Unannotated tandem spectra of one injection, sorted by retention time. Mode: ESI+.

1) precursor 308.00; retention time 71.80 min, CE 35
Dominant (over 70%): 307.77. Trace (up to 10%): 265.64.

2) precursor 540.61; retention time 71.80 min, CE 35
Dominant (over 70%): 534.84. Minor (10 to 30%): 326.91; 522.86.

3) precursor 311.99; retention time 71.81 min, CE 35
Dominant (over 70%): 311.70. Trace (up to 10%): 269.62; 283.78; 293.95.

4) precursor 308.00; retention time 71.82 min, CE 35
Dominant (over 70%): 307.69. Trace (up to 10%): 265.68; 279.76.

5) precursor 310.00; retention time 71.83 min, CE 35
Dominant (over 70%): 309.77. Trace (up to 10%): 267.69.

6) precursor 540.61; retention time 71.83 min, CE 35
Dominant (over 70%): 534.78. Minor (10 to 30%): 326.90; 522.78.

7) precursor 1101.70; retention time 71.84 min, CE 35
Dominant (over 70%): 666.02. Major (30 to 70%): 665.04; 1044.19; 1084.36. Minor (10 to 30%): 647.05; 647.99; 892.14; 893.18. Trace (up to 10%): 485.12; 486.07; 608.09; 860.06; 971.13; 1043.24.

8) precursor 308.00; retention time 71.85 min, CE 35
Dominant (over 70%): 307.68. Trace (up to 10%): 265.71.

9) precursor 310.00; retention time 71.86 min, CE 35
Dominant (over 70%): 309.69. Trace (up to 10%): 267.69; 281.72.

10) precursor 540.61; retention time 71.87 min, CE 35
Dominant (over 70%): 534.78. Minor (10 to 30%): 326.98; 522.88.

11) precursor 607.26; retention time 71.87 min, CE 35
Dominant (over 70%): 607.06.

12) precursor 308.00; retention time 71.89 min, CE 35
Dominant (over 70%): 307.71. Trace (up to 10%): 265.69.

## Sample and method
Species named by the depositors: Solanum lycopersicum
Mass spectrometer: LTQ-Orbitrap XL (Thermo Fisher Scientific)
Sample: organism: Solanum lycopersicum; cultivar: Micro-Tom; ecotype: Micro-Tom; dev stage: stage 1 fruit; tissue: fruit
Study: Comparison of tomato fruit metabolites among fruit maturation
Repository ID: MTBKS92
